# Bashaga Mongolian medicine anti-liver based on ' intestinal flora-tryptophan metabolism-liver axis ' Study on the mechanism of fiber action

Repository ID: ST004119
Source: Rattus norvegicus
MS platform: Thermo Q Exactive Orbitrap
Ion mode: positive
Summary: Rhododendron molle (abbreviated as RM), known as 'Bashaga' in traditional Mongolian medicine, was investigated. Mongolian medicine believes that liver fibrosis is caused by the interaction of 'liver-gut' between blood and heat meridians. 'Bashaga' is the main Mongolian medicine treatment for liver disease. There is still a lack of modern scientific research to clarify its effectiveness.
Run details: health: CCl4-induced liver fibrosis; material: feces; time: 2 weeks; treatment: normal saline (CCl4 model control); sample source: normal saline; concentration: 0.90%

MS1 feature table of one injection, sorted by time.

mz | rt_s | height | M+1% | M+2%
445.278 | 630 | 3.8e5 | - | -
162.907 | 630 | 3.4e5 | - | -
543.367 | 630 | 3.3e5 | - | -
663.479 | 630 | 3.2e5 | - | -
187.127 | 630 | 2.6e5 | - | -
473.309 | 630 | 2.6e5 | - | -
507.232 | 630 | 2.6e5 | - | -
691.478 | 630 | 2.5e5 | - | -
589.409 | 630 | 2.3e5 | - | -
326.196 | 630 | 1.9e5 | - | -
138.996 | 632 | 1.3e6 | - | -
633.470 | 632 | 1.3e6 | 30 | -
293.248 | 632 | 1.1e6 | - | -
479.313 | 632 | 1.1e6 | - | -
469.344 | 632 | 1.1e6 | - | -
413.342 | 632 | 1.1e6 | - | -
504.307 | 632 | 1.1e6 | 70 | -
439.320 | 632 | 8.6e5 | 38 | -
479.350 | 632 | 8.1e5 | - | -
826.589 | 632 | 7.1e5 | - | -
629.440 | 632 | 6.5e5 | 46 | -
376.194 | 632 | 5.9e5 | - | -
398.242 | 632 | 5.1e5 | - | -
689.401 | 632 | 4.6e5 | - | -
201.233 | 632 | 3.9e5 | - | -
631.491 | 632 | 3.7e5 | - | -
465.166 | 632 | 3.6e5 | - | -
498.270 | 632 | 3.1e5 | - | -
110.519 | 632 | 3.1e5 | - | -
573.413 | 632 | 2.9e5 | - | -
143.959 | 632 | 2.8e5 | - | -
293.211 | 632 | 2.6e5 | - | -
184.084 | 632 | 2.4e5 | - | -
288.217 | 632 | 2.4e5 | - | -
501.849 | 635 | 1.9e6 | - | -
483.367 | 635 | 1.6e6 | - | -
223.989 | 635 | 1.6e6 | - | -
378.194 | 635 | 1.5e6 | - | -
109.023 | 635 | 1.5e6 | - | -
453.334 | 635 | 1.2e6 | 44 | -
140.996 | 635 | 1.2e6 | - | -
936.684 | 635 | 1.2e6 | - | -
643.454 | 635 | 9.3e5 | 46 | -
661.465 | 635 | 8.7e5 | 46 | -
475.379 | 635 | 8.5e5 | - | -
782.562 | 635 | 8.3e5 | - | -
383.314 | 635 | 8.2e5 | - | -
130.154 | 635 | 8.1e5 | - | -
735.502 | 635 | 6.3e5 | - | -
852.604 | 635 | 5.9e5 | - | -
228.233 | 635 | 5.2e5 | - | -
764.552 | 635 | 5.0e5 | - | -
360.228 | 635 | 4.4e5 | - | -
808.578 | 635 | 4.2e5 | - | -
354.191 | 635 | 3.3e5 | - | -
737.502 | 635 | 3.1e5 | - | -
485.324 | 635 | 3.1e5 | - | -
301.126 | 635 | 2.5e5 | - | -
528.318 | 635 | 2.3e5 | - | -
190.050 | 635 | 2.2e5 | - | -
388.725 | 635 | 2.2e5 | - | -
200.313 | 635 | 1.7e5 | - | -
369.298 | 637 | 2.2e6 | - | -
364.306 | 637 | 9.1e5 | - | -
738.535 | 637 | 6.3e5 | - | -
356.316 | 637 | 4.9e5 | - | -
319.263 | 637 | 3.9e5 | - | -
331.207 | 637 | 3.6e5 | - | -
195.009 | 637 | 1.8e5 | - | -
416.365 | 639 | 1.7e6 | 23 | -
460.301 | 639 | 1.6e6 | - | -
415.358 | 639 | 1.5e6 | - | -
446.833 | 639 | 1.3e6 | - | -
433.368 | 639 | 1.1e6 | - | -
196.017 | 639 | 9.4e5 | - | -
369.261 | 639 | 9.1e5 | - | -
429.373 | 639 | 8.7e5 | - | -
152.995 | 639 | 7.0e5 | - | -
185.008 | 639 | 4.8e5 | - | -
720.527 | 639 | 4.7e5 | - | -
693.475 | 639 | 3.7e5 | - | -
747.442 | 639 | 3.1e5 | - | -
473.346 | 639 | 2.8e5 | - | -
721.325 | 639 | 2.6e5 | - | -
561.398 | 639 | 2.6e5 | - | -
440.286 | 639 | 2.3e5 | - | -
605.315 | 639 | 2.3e5 | - | -
556.312 | 639 | 1.8e5 | - | -
853.584 | 641 | 1.9e6 | - | -
461.363 | 641 | 1.7e6 | - | -
484.352 | 641 | 1.4e6 | 51 | -
443.352 | 641 | 1.4e6 | - | -
163.991 | 641 | 1.1e6 | - | -
446.162 | 641 | 8.3e5 | - | -
179.986 | 641 | 5.6e5 | - | -
433.332 | 641 | 3.9e5 | - | -
490.310 | 641 | 2.8e5 | - | -
304.300 | 641 | 2.6e5 | - | -
137.025 | 641 | 2.3e5 | - | -
345.706 | 641 | 2.2e5 | - | -
116.144 | 641 | 2.1e5 | - | -
363.289 | 643 | 2.0e6 | - | -
135.117 | 643 | 9.5e5 | - | -
163.148 | 643 | 9.3e5 | - | -
149.133 | 643 | 9.3e5 | - | -
128.951 | 643 | 7.5e5 | - | -
153.011 | 643 | 6.0e5 | - | -
111.985 | 643 | 3.9e5 | - | -
155.992 | 643 | 3.2e5 | - | -
385.256 | 643 | 2.6e5 | - | -
130.967 | 643 | 2.3e5 | - | -
130.154 | 645 | 9.4e5 | - | -
606.915 | 645 | 8.0e5 | - | -
576.471 | 645 | 5.2e5 | - | -
484.276 | 645 | 4.4e5 | - | -
765.533 | 647 | 2.1e6 | 42 | -
584.401 | 647 | 2.1e6 | - | -
483.382 | 647 | 2.1e6 | 35 | -
421.310 | 647 | 1.5e6 | - | -
587.381 | 647 | 1.1e6 | - | -
439.321 | 647 | 1.0e6 | - | -
425.378 | 647 | 4.6e5 | - | -
533.328 | 647 | 4.3e5 | - | -
247.167 | 647 | 3.0e5 | - | -
424.158 | 647 | 2.2e5 | - | -
413.342 | 650 | 2.1e6 | - | -
721.507 | 650 | 2.1e6 | 37 | -
564.866 | 650 | 1.9e6 | 55 | -
399.326 | 650 | 8.5e5 | - | -
165.091 | 650 | 5.7e5 | - | -
401.342 | 650 | 4.6e5 | - | -
326.306 | 650 | 3.7e5 | - | -
545.330 | 652 | 8.4e5 | - | -
519.365 | 652 | 8.2e5 | - | -
307.264 | 652 | 6.3e5 | - | -
685.963 | 652 | 5.9e5 | - | -
382.332 | 652 | 5.5e5 | - | -
441.331 | 652 | 4.3e5 | - | -
688.441 | 652 | 3.9e5 | - | -
111.067 | 652 | 3.5e5 | - | -
383.333 | 652 | 3.4e5 | - | -
200.216 | 652 | 2.8e5 | - | -
572.364 | 652 | 2.1e5 | - | -
397.347 | 652 | 1.9e5 | - | -
737.503 | 652 | 1.9e5 | - | -
125.091 | 652 | 1.8e5 | - | -
663.449 | 654 | 2.0e6 | 64 | -
665.925 | 654 | 8.9e5 | - | -
473.399 | 654 | 7.2e5 | - | -
282.911 | 654 | 3.4e5 | - | -
533.829 | 654 | 3.3e5 | - | -
670.364 | 654 | 3.0e5 | - | -
381.315 | 654 | 2.6e5 | - | -
243.942 | 654 | 2.4e5 | - | -
281.248 | 656 | 1.6e6 | - | -
643.912 | 656 | 1.5e6 | 126 | -
263.237 | 656 | 1.2e6 | - | -
201.236 | 656 | 6.1e5 | - | -
364.233 | 656 | 4.4e5 | - | -
777.576 | 656 | 3.7e5 | - | -
588.895 | 656 | 2.7e5 | - | -
687.479 | 656 | 2.5e5 | - | -
326.378 | 656 | 2.5e5 | - | -
891.565 | 658 | 1.9e6 | - | -
370.332 | 658 | 1.1e6 | - | -
624.376 | 658 | 8.5e5 | - | -
542.391 | 658 | 8.5e5 | - | -
675.480 | 658 | 7.3e5 | - | -
309.243 | 658 | 5.6e5 | - | -
475.341 | 658 | 3.2e5 | - | -
615.460 | 660 | 2.2e6 | - | -
545.402 | 660 | 2.2e6 | - | -
175.148 | 660 | 2.0e6 | - | -
191.179 | 660 | 1.8e6 | - | -
229.195 | 660 | 1.8e6 | - | -
257.226 | 660 | 1.5e6 | - | -
163.148 | 660 | 1.5e6 | - | -
231.211 | 660 | 1.5e6 | - | -
441.373 | 660 | 1.5e6 | 21 | -
215.180 | 660 | 1.4e6 | - | -
201.164 | 660 | 1.4e6 | - | -
133.101 | 660 | 1.3e6 | - | -
245.226 | 660 | 1.2e6 | - | -
219.174 | 660 | 1.1e6 | - | -
602.364 | 660 | 1.1e6 | 41 | -
205.195 | 660 | 1.0e6 | - | -
161.133 | 660 | 9.5e5 | - | -
130.154 | 660 | 9.4e5 | - | -
109.102 | 660 | 9.1e5 | - | -
643.455 | 660 | 8.9e5 | - | -
119.086 | 660 | 7.0e5 | - | -
149.133 | 660 | 6.9e5 | - | -
147.117 | 660 | 6.6e5 | - | -
544.869 | 660 | 5.2e5 | - | -
121.102 | 660 | 5.2e5 | - | -
476.410 | 660 | 4.7e5 | - | -
631.454 | 660 | 3.8e5 | - | -
199.976 | 660 | 3.5e5 | - | -
457.350 | 662 | 2.3e6 | - | -
798.557 | 662 | 2.1e6 | 46 | -
